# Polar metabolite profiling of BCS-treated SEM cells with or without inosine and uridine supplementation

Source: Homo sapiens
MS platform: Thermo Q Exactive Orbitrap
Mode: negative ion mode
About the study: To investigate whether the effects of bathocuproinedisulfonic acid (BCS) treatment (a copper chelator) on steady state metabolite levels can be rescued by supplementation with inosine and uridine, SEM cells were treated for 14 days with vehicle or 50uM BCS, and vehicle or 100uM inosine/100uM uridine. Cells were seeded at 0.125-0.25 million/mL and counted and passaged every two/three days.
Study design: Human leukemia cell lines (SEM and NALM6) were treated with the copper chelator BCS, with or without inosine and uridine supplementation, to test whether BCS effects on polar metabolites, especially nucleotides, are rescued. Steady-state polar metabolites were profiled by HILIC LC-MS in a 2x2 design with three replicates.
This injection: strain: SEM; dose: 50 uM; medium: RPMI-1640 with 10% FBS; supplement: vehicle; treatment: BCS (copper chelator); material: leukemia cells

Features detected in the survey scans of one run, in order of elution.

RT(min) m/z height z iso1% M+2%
11.30 365.073 5.5e4 - - -
11.30 440.086 4.6e4 - - -
11.31 145.016 9.9e5 - - -
11.31 99.009 7.5e5 - - -
11.31 217.036 6.5e5 - - -
11.31 423.058 1.3e5 - - -
11.31 302.966 1.0e5 - - -
11.31 181.026 4.8e4 - - -
11.31 306.999 4.4e4 - - -
11.33 492.932 1.1e6 1 15 14
11.33 422.997 1.6e5 - - -
11.33 394.938 1.3e5 - - -
11.33 91.022 1.2e5 - - -
11.33 586.992 8.8e4 - - -
11.33 557.081 6.6e4 - - -
11.33 421.042 5.1e4 - - -
11.33 80.012 4.7e4 - - -
11.35 390.036 1.0e6 - - -
11.35 186.005 5.8e5 - - -
11.35 513.090 4.4e5 1 18 -
11.35 142.016 2.4e5 - - -
11.35 231.015 1.9e5 - - -
11.35 212.990 1.8e5 - - -
11.35 170.995 1.4e5 - - -
11.35 512.094 1.0e5 - - -
11.35 191.011 9.7e4 - - -
11.35 567.066 6.0e4 - - -
11.35 431.026 5.9e4 - - -
11.35 362.053 4.0e4 - - -
11.37 128.037 1.1e6 - - -
11.37 442.017 5.3e5 1 11 -
11.37 375.038 3.6e5 1 13 -
11.37 495.079 1.6e5 - - -
11.37 98.956 1.3e5 - - -
11.37 305.063 7.8e4 - - -
11.37 294.055 6.6e4 - - -
11.39 87.009 7.9e5 - - -
11.39 131.000 8.7e4 - - -
11.39 371.975 7.9e4 - - -
11.39 270.992 7.4e4 - - -
11.39 405.067 5.5e4 - - -
11.39 449.038 5.3e4 - - -
11.39 263.976 4.1e4 - - -
11.39 461.093 4.0e4 - - -
11.41 365.036 1.2e6 1 13 -
11.41 216.015 1.0e6 1 26 -
11.41 251.962 4.9e5 2 24 -
11.41 463.003 3.5e5 - - -
11.41 364.029 1.1e5 - - -
11.41 392.903 7.3e4 - - -
11.41 288.975 6.9e4 - - -
11.41 181.993 4.7e4 - - -
11.43 99.009 8.0e5 - - -
11.43 124.018 6.0e5 - - -
11.43 294.993 4.2e5 - - -
11.43 123.010 3.1e5 - - -
11.43 244.046 2.4e5 - - -
11.43 372.971 2.3e5 - - -
11.43 290.968 1.8e5 - - -
11.43 252.961 7.8e4 - - -
11.43 390.048 6.9e4 - - -
11.43 237.125 5.5e4 - - -
11.43 494.084 5.4e4 - - -
11.43 398.967 4.5e4 - - -
11.43 241.036 4.4e4 - - -
11.45 504.929 7.7e5 1 27 15
11.45 125.026 3.5e5 - - -
11.45 505.064 1.8e5 1 19 -
11.45 335.062 1.5e5 - - -
11.45 383.047 6.5e4 - - -
11.45 367.069 5.9e4 - - -
11.45 249.062 4.9e4 - - -
11.45 310.969 4.6e4 - - -
11.45 291.008 4.5e4 - - -
11.47 87.009 7.4e5 - - -
11.47 78.959 1.3e5 - - -
11.47 351.057 1.2e5 - - -
11.47 293.997 9.9e4 - - -
11.47 261.025 9.7e4 - - -
11.47 465.069 7.2e4 - - -
11.47 602.912 6.0e4 - - -
11.47 529.956 5.7e4 - - -
11.47 464.007 5.7e4 - - -
11.47 320.034 5.5e4 - - -
11.47 565.050 5.2e4 - - -
11.47 162.021 5.2e4 - - -
11.47 479.068 4.9e4 - - -
11.49 333.046 8.9e5 - - -
11.49 402.995 2.4e5 - - -
11.49 233.031 1.4e5 - - -
11.49 433.062 1.3e5 - - -
11.49 211.002 5.6e4 - - -
11.49 125.021 4.4e4 - - -
11.51 310.988 1.9e5 - - -
11.51 448.078 6.2e4 - - -
11.51 189.041 4.6e4 - - -
11.51 403.052 4.0e4 - - -
11.53 112.989 4.4e5 - - -
11.53 390.982 2.2e5 - - -
11.53 288.987 1.3e5 - - -
11.53 388.966 9.5e4 - - -
11.53 277.020 8.7e4 - - -
11.53 374.042 8.2e4 - - -
11.53 171.104 7.5e4 - - -
11.53 197.003 6.5e4 - - -
11.53 202.036 6.4e4 - - -
11.53 340.204 5.2e4 - - -
11.53 504.067 5.2e4 - - -
11.53 625.108 4.2e4 - - -
11.53 551.070 3.5e4 - - -
11.55 604.070 3.3e5 1 20 -
11.55 449.074 1.3e5 - - -
11.55 331.031 1.2e5 - - -
11.55 347.043 1.0e5 - - -
11.55 378.049 9.3e4 - - -
11.55 168.992 6.8e4 - - -
11.55 262.057 6.3e4 - - -
11.55 461.074 6.0e4 - - -
11.55 309.992 5.9e4 - - -
11.55 382.965 5.2e4 - - -
11.55 393.067 4.9e4 - - -
11.55 431.014 4.7e4 - - -
11.55 158.936 4.4e4 - - -
11.57 284.268 9.4e4 - - -
11.57 389.017 8.5e4 - - -
11.57 239.020 5.5e4 - - -
11.57 181.026 5.4e4 - - -
11.57 357.027 5.3e4 - - -
11.57 393.981 4.5e4 - - -
11.59 321.046 2.7e5 - - -
11.59 174.938 7.7e4 - - -
11.59 287.041 7.0e4 - - -
11.59 205.036 5.8e4 - - -
11.59 226.997 4.5e4 - - -
11.61 396.971 2.1e5 - - -
11.61 411.059 6.4e4 - - -
11.61 199.025 5.2e4 - - -
11.63 145.016 1.1e6 - - -
11.63 124.000 8.3e5 - - -
11.63 338.989 4.3e5 - - -
11.63 201.041 3.7e5 - - -
11.63 277.056 3.4e5 1 15 -
11.63 454.092 7.7e4 - - -
11.63 164.029 7.0e4 - - -
11.63 260.049 4.4e4 - - -
11.63 301.037 3.6e4 - - -
11.65 106.997 6.4e5 - - -
11.65 362.052 5.3e4 - - -
11.65 243.015 4.6e4 - - -
11.65 439.073 4.0e4 - - -
11.67 421.062 7.0e5 1 15 -
11.67 337.058 2.0e5 - - -
11.67 449.057 1.3e5 - - -
11.67 198.955 1.0e5 - - -
11.67 229.959 5.9e4 - - -
11.67 291.053 5.9e4 - - -
11.67 173.027 5.9e4 - - -
11.67 258.921 5.1e4 - - -
11.67 359.062 4.6e4 - - -
11.67 130.089 3.7e4 - - -
11.69 319.048 2.2e5 - - -
11.69 182.994 9.8e4 - - -
11.69 169.015 9.4e4 - - -
11.69 368.055 4.5e4 - - -
11.71 344.977 1.0e6 1 15 -
11.71 145.016 9.2e5 - - -
11.71 359.026 3.4e5 - - -
11.71 447.022 1.1e5 - - -
11.71 274.057 6.3e4 - - -
11.71 336.063 3.5e4 - - -
11.73 337.041 1.4e6 1 13 -
11.73 247.010 1.2e6 1 12 -
11.73 305.052 2.1e5 - - -
11.73 484.025 1.6e5 - - -
11.73 286.919 1.1e5 - - -
11.73 273.025 9.4e4 - - -
11.73 119.036 7.1e4 - - -
11.75 307.989 4.5e5 - - -
11.75 424.027 3.5e5 - - -
11.75 251.470 3.4e5 - - -
11.75 351.038 3.0e5 - - -
11.75 406.032 3.0e5 - - -
11.75 297.083 1.8e5 - - -
11.75 385.062 1.4e5 - - -
11.75 375.057 5.4e4 - - -
11.77 364.041 1.4e6 1 19 -
11.77 485.021 3.6e5 - - -
11.77 263.041 2.4e5 - - -
11.77 469.083 1.6e5 - - -
11.77 563.000 9.7e4 - - -
11.79 189.022 2.3e5 - - -
11.79 291.036 2.1e5 - - -
11.81 197.913 8.9e5 - - -
11.81 99.009 7.9e5 - - -
11.81 112.990 3.9e5 - - -
11.81 153.947 2.0e5 - - -
11.81 130.034 1.4e5 - - -
11.81 154.050 1.1e5 - - -
11.81 497.077 1.1e5 - - -
11.81 369.000 9.7e4 - - -
11.81 287.052 8.3e4 - - -
11.83 286.068 7.7e5 1 14 -
11.83 481.977 7.4e5 - - -
11.83 402.046 6.4e5 - - -
11.83 197.965 3.7e5 - - -
11.83 373.022 3.4e5 - - -
11.83 559.097 2.9e5 - - -
11.83 198.011 2.8e5 - - -
11.83 73.029 2.0e5 - - -
11.83 196.662 9.8e4 - - -
11.83 515.088 9.2e4 - - -
11.85 197.974 1.1e6 - - -
11.85 167.990 5.0e5 - - -
11.85 345.027 3.2e5 - - -
11.85 357.027 2.1e5 - - -
11.85 503.946 1.9e5 - - -
11.85 126.987 1.4e5 - - -
11.85 164.019 1.2e5 - - -
11.85 148.995 9.0e4 - - -
11.87 135.988 9.2e5 - - -
11.87 138.987 7.9e5 - - -
11.87 154.004 5.7e5 - - -
11.87 108.993 5.4e5 - - -
11.87 198.017 3.6e5 - - -
11.87 326.061 2.0e5 - - -
11.87 141.021 1.6e5 - - -
11.87 87.007 1.3e5 - - -
11.89 458.902 1.3e6 1 19 55
11.89 136.995 1.2e6 - - -
11.89 85.029 1.2e6 - - -
11.89 125.003 1.0e6 - - -
11.89 168.985 7.8e5 - - -
11.89 125.996 7.3e5 - - -
11.89 219.969 6.7e5 - - -
11.89 82.996 1.3e5 - - -
11.91 139.995 4.2e5 - - -
11.91 123.988 1.8e5 - - -
11.91 124.003 1.8e5 - - -
11.91 201.982 1.6e5 - - -
11.91 75.023 1.4e5 - - -
11.91 422.087 1.4e5 - - -
11.91 441.069 1.4e5 - - -
11.91 94.995 1.1e5 - - -
11.91 197.693 1.0e5 - - -
11.93 319.031 1.1e6 1 12 -
11.93 288.036 1.9e5 - - -
11.93 156.005 1.4e5 - - -
11.93 96.009 1.0e5 - - -
11.95 98.490 3.8e5 - - -
11.95 247.046 1.6e5 - - -
11.95 154.010 1.2e5 - - -
11.95 154.982 9.8e4 - - -
11.95 155.977 7.7e4 - - -
11.97 128.037 1.2e6 - - -
11.97 421.043 7.8e5 - - -
11.97 198.005 5.8e5 - - -
11.97 197.967 5.0e5 - - -
11.97 107.992 4.6e5 - - -
11.97 418.962 4.3e5 - - -
11.97 251.041 1.7e5 - - -
11.97 297.912 1.6e5 - - -
11.97 199.008 1.5e5 - - -
11.97 151.982 1.4e5 - - -
11.97 286.919 1.3e5 - - -
11.99 197.915 1.2e6 - - -
11.99 339.057 9.5e5 1 17 -
11.99 154.005 5.5e5 - - -
11.99 259.046 5.0e5 - - -
11.99 125.008 4.2e5 - - -
11.99 200.994 3.1e5 - - -
11.99 96.004 2.6e5 - - -
11.99 317.936 2.3e5 - - -
11.99 502.877 1.9e5 - - -
11.99 504.876 1.8e5 - - -
11.99 197.949 1.6e5 - - -
11.99 242.013 1.4e5 - - -
11.99 98.991 8.2e4 - - -
12.01 198.062 1.1e6 - - -
12.01 153.991 7.5e5 - - -
12.01 461.057 6.8e5 1 17 -
12.01 267.072 3.6e5 - - -
12.01 214.986 3.0e5 - - -
12.01 153.948 2.6e5 - - -
12.01 154.050 2.4e5 - - -
12.01 215.978 2.2e5 - - -
12.01 152.998 2.0e5 - - -
12.01 307.030 1.7e5 - - -
12.01 277.943 1.4e5 - - -
12.01 449.037 1.3e5 - - -
12.01 287.041 1.2e5 - - -
12.03 198.059 9.5e5 - - -
12.03 87.009 6.2e5 - - -
12.03 426.022 1.5e5 - - -
12.03 171.140 1.4e5 - - -
12.03 417.048 1.1e5 - - -
12.03 251.962 1.0e5 - - -
12.03 440.945 8.9e4 - - -
12.03 95.014 7.5e4 - - -
12.04 153.988 2.0e5 - - -
12.04 154.011 1.5e5 - - -
12.04 78.959 1.3e5 - - -
12.04 236.998 1.2e5 - - -
12.06 88.988 7.6e5 - - -
12.06 383.046 3.5e5 - - -
12.06 189.041 1.3e5 - - -
12.06 297.083 8.6e4 - - -
12.06 293.051 7.3e4 - - -
12.08 396.971 1.8e5 - - -
12.08 260.992 1.1e5 - - -
12.08 335.062 8.0e4 - - -
12.10 249.025 1.3e5 - - -
12.10 116.037 1.1e5 - - -
12.10 84.009 1.0e5 - - -
12.12 96.960 1.3e6 - - -
12.12 261.025 4.4e5 - - -
12.12 112.990 4.1e5 - - -
12.12 479.068 1.6e5 - - -
12.12 118.989 1.1e5 - - -
12.12 175.017 9.6e4 - - -
12.12 170.996 9.2e4 - - -
12.12 101.061 7.6e4 - - -
12.12 259.977 6.8e4 - - -
12.12 335.043 6.7e4 - - -
12.12 124.018 5.2e4 - - -
12.12 171.031 5.0e4 - - -
12.12 344.978 5.0e4 - - -
12.14 87.009 6.6e5 - - -
12.14 295.885 2.2e5 - - -
12.14 385.062 1.7e5 - - -
12.14 247.987 1.2e5 - - -
12.14 177.041 1.2e5 - - -
12.14 109.042 1.0e5 - - -
12.14 284.268 8.2e4 - - -
12.14 238.979 6.6e4 - - -
12.14 229.987 5.9e4 - - -
12.16 172.026 3.1e5 - - -
12.16 197.915 2.3e5 - - -
12.16 539.069 2.3e5 - - -
12.16 217.017 9.1e4 - - -
12.16 437.057 8.3e4 - - -
12.16 351.057 7.7e4 - - -
12.16 379.006 6.8e4 - - -
12.16 391.052 6.7e4 - - -
12.16 315.035 4.6e4 - - -
12.18 426.057 6.2e5 - - -
12.18 341.073 2.9e5 - - -
12.18 559.097 7.2e4 - - -
12.18 235.046 6.8e4 - - -
12.18 288.917 6.0e4 - - -
12.18 485.059 5.7e4 - - -
12.18 279.036 5.1e4 - - -
12.18 116.988 5.1e4 - - -
12.20 96.960 1.2e6 - - -
12.20 276.987 8.6e4 - - -
12.20 168.031 5.6e4 - - -
12.20 116.008 5.0e4 - - -
12.20 193.025 5.0e4 - - -
12.20 193.036 4.3e4 - - -
12.20 480.071 4.2e4 - - -
12.20 151.041 4.1e4 - - -
12.20 241.218 3.8e4 - - -
12.22 512.955 2.5e5 1 16 -
12.22 451.073 2.4e5 - - -
12.22 81.046 8.7e4 - - -
12.22 531.027 5.4e4 - - -
12.22 336.327 5.4e4 - - -
12.22 193.008 5.0e4 - - -
12.22 175.087 3.7e4 - - -
12.24 158.995 1.3e5 - - -
12.24 134.995 1.3e5 - - -
12.24 429.058 1.2e5 - - -
12.24 197.967 4.6e4 - - -
12.24 221.031 4.3e4 - - -
12.24 174.964 3.7e4 - - -
12.26 216.015 8.0e5 - - -
12.26 467.048 1.2e5 - - -
12.26 236.932 5.5e4 - - -
12.26 371.026 4.3e4 - - -
12.28 293.015 1.2e5 - - -
12.28 175.018 7.7e4 - - -
12.28 580.031 4.0e4 - - -
12.28 180.031 3.0e4 - - -
12.30 323.062 1.1e5 - - -
12.30 381.031 9.0e4 - - -
12.30 153.991 5.7e4 - - -
12.30 497.078 5.4e4 - - -
12.30 116.951 2.9e4 - - -
12.30 187.062 2.8e4 - - -
12.32 431.047 9.3e4 - - -
12.32 116.980 5.8e4 - - -
12.32 142.016 4.1e4 - - -
12.32 116.000 3.9e4 - - -
12.34 579.028 1.5e5 - - -
12.34 353.036 9.6e4 - - -
12.34 116.989 5.6e4 - - -
12.34 116.930 4.0e4 - - -
12.34 90.971 2.8e4 - - -
12.36 397.043 7.4e4 - - -
12.36 146.995 5.7e4 - - -
12.36 315.995 4.5e4 - - -
